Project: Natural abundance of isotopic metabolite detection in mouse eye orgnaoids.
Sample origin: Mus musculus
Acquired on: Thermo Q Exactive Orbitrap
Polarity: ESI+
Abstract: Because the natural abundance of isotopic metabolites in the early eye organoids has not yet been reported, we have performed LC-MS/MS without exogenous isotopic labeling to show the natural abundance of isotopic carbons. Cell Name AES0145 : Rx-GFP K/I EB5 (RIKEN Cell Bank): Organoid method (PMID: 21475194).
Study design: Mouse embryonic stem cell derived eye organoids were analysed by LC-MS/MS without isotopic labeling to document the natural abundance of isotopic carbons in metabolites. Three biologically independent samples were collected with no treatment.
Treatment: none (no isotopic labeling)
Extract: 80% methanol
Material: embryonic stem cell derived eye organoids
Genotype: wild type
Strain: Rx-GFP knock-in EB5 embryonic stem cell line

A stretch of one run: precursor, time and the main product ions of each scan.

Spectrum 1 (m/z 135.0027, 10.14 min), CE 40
135.0025: 100 / 101.0375: 61 / 122.3324: 60 / 62.0998: 52 / 91.0767: 51 / 57.3403: 49

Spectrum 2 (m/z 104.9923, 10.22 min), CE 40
54.2153: 100 / 74.7750: 97 / 59.8942: 87

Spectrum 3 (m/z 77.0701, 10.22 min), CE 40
59.0598: 100 / 77.0700: 91 / 60.0438: 71 / 58.5109: 2 / 70.1322: 2 / 55.9867: 2

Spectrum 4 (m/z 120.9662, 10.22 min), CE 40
75.0633: 100 / 57.0532: 71 / 78.1181: 57 / 76.6687: 48 / 70.3709: 46 / 56.4523: 46 / 72.4675: 45 / 63.0276: 45 / 73.4156: 42 / 55.8548: 40 / 53.4591: 37

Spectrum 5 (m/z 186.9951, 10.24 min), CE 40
104.9922: 100 / 156.2398: 4 / 90.3315: 3 / 153.4070: 3 / 152.7824: 3 / 116.3159: 3

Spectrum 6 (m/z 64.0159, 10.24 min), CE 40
57.6397: 100 / 61.9397: 97 / 53.8522: 83 / 52.7957: 78 / 51.0063: 76

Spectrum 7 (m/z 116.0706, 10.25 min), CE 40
70.0652: 100 / 116.0706: 28

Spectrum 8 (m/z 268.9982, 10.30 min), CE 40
104.9922: 100

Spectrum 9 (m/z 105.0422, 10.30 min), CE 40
97.9854: 100 / 87.4032: 83 / 71.1210: 80 / 82.8999: 77 / 78.6299: 71 / 58.2595: 71 / 59.5144: 69 / 59.3540: 65 / 56.6649: 63 / 57.2747: 60 / 50.0896: 57

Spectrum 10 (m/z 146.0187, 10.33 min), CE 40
104.9922: 100 / 57.0337: 23 / 139.0534: 14

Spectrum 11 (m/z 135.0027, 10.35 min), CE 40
135.0030: 100 / 130.5698: 50 / 65.8303: 49 / 110.0361: 49 / 66.3850: 43

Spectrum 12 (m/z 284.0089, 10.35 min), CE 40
120.0031: 100

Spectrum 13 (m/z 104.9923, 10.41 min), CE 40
83.6931: 100 / 84.2749: 84 / 58.4079: 63

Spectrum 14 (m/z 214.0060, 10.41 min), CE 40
214.0058: 100 / 195.9960: 10 / 62.9819: 6 / 173.0303: 5 / 51.0582: 4

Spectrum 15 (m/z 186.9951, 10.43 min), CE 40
104.9922: 100 / 75.6955: 4 / 96.6958: 4 / 106.0318: 4 / 112.4375: 4 / 65.3178: 3 / 55.3285: 3 / 66.6030: 3 / 65.3277: 3 / 67.0189: 3

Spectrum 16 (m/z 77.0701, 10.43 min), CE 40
59.0598: 100 / 77.0701: 80 / 60.0438: 72 / 69.5160: 2 / 57.6947: 2 / 62.1122: 2

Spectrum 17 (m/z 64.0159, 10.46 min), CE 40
61.6907: 100 / 58.5860: 83

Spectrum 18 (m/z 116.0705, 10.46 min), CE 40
70.0651: 100 / 116.0706: 25

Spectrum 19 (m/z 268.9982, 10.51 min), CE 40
104.9922: 100

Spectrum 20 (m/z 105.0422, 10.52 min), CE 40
101.5206: 100 / 85.5876: 97 / 90.8667: 86 / 64.5939: 85 / 85.0983: 85 / 76.7921: 82 / 57.2928: 79

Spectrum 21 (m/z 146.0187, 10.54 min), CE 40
104.9922: 100 / 52.9568: 9 / 58.9359: 8

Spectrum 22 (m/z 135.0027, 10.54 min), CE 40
135.0027: 100 / 85.0734: 41 / 75.5043: 39 / 84.8612: 37 / 66.4480: 36 / 78.3088: 34 / 73.1481: 33 / 51.5227: 30

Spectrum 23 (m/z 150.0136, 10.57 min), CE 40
120.0031: 100 / 62.9819: 88 / 150.0134: 40 / 118.9258: 6 / 123.1311: 6 / 51.0598: 5 / 118.9945: 5

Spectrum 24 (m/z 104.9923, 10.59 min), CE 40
91.8247: 100 / 70.1056: 97 / 52.4665: 82 / 98.0782: 81

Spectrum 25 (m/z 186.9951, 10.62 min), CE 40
104.9923: 100 / 90.0555: 4 / 75.4162: 4 / 75.7653: 3 / 68.5049: 3 / 63.3309: 3 / 58.2641: 3

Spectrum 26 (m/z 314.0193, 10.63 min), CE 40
150.0136: 100 / 120.0031: 40 / 62.9819: 7

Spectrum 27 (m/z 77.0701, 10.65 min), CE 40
59.0598: 100 / 77.0700: 94 / 60.0438: 74 / 61.3569: 2

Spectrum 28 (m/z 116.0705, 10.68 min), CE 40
70.0652: 100 / 116.0706: 29

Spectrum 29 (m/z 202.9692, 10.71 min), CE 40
162.0503: 100 / 112.1122: 76 / 129.1122: 47 / 129.1390: 47 / 155.1275: 41

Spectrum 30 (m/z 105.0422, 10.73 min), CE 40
64.0159: 100 / 74.6946: 73

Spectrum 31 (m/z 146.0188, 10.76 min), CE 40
104.9921: 100 / 57.0337: 30 / 108.8053: 19 / 97.8411: 18 / 71.1499: 18 / 65.2112: 17 / 53.1287: 16 / 55.2293: 14

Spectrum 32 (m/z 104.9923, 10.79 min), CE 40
98.4106: 100 / 56.5609: 98 / 51.4437: 95 / 64.4327: 90

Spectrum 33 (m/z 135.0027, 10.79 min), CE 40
135.0026: 100 / 86.2561: 41 / 125.8231: 40 / 59.2258: 39 / 52.4146: 37 / 92.4106: 36 / 64.6599: 34

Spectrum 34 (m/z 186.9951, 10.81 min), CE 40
104.9923: 100 / 124.0974: 5 / 165.8785: 4 / 52.0782: 3

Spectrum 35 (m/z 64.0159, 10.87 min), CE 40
58.2967: 100

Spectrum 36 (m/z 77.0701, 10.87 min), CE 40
59.0598: 100 / 77.0700: 97 / 60.0438: 79 / 67.3358: 3 / 50.8382: 2

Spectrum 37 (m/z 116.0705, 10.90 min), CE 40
70.0652: 100 / 116.0707: 28

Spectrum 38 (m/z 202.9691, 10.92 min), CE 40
162.0499: 100 / 112.1120: 82 / 155.1269: 49 / 129.1388: 48 / 154.9572: 43 / 74.9364: 29 / 79.0841: 27

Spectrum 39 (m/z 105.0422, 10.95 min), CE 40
55.8479: 100 / 75.9393: 96 / 53.3950: 87 / 52.9211: 85 / 53.7304: 82 / 50.3349: 75

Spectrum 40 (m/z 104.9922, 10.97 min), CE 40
64.0159: 100 / 66.5938: 96 / 72.9527: 94 / 52.8629: 86

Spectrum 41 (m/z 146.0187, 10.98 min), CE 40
104.9923: 100 / 128.1002: 14 / 72.0809: 12

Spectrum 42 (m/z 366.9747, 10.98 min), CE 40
104.9923: 100 / 120.9662: 81 / 107.5247: 3 / 112.4265: 3 / 353.1340: 3 / 82.7785: 3 / 84.3565: 3 / 59.3427: 2

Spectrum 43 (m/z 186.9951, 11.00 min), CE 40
104.9922: 100 / 163.1126: 4 / 111.2297: 4 / 97.2060: 4 / 53.5237: 4 / 65.5283: 4 / 53.3206: 3

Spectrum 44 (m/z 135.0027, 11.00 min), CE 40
135.0030: 100 / 104.6307: 54 / 83.4539: 46 / 56.7053: 43 / 55.8590: 40 / 69.2012: 38

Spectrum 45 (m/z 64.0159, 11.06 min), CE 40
56.1976: 100

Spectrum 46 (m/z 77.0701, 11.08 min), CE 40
59.0597: 100 / 77.0699: 81 / 60.0437: 71 / 58.8987: 2

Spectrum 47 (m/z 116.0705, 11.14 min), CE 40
70.0651: 100 / 116.0706: 27

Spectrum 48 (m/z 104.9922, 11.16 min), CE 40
55.3994: 100 / 93.8660: 97 / 96.5829: 91 / 73.7907: 79 / 72.5917: 78

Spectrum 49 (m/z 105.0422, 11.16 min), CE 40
84.0356: 100 / 103.3797: 96

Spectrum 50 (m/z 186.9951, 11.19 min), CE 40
104.9921: 100 / 180.4424: 4 / 177.4252: 4 / 142.1668: 4 / 87.5373: 4 / 138.5182: 3 / 76.2175: 3

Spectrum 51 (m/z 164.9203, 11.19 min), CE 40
164.9203: 100 / 124.0242: 26 / 82.9978: 20 / 101.0082: 18 / 142.0347: 11 / 117.1397: 10 / 147.0358: 9

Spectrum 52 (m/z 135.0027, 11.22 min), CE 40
135.0025: 100 / 92.0554: 72 / 92.0613: 70 / 61.8855: 61

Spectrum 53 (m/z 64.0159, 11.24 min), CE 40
60.5145: 100

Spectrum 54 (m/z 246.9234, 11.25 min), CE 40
164.9203: 100

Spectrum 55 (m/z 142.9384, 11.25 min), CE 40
123.1255: 100 / 65.0013: 91

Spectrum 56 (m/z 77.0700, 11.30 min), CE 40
59.0598: 100 / 77.0700: 86 / 60.0438: 74

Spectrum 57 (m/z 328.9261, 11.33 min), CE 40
164.9204: 100 / 104.9922: 3

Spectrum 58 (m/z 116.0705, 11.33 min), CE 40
70.0652: 100 / 116.0706: 29

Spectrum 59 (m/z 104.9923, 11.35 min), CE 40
50.5388: 100 / 78.1120: 91 / 51.1622: 86 / 78.7104: 83 / 92.8727: 74

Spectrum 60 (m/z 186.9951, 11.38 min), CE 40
104.9922: 100 / 97.7876: 4 / 140.3849: 4 / 78.9842: 4 / 54.3357: 3 / 62.9693: 3
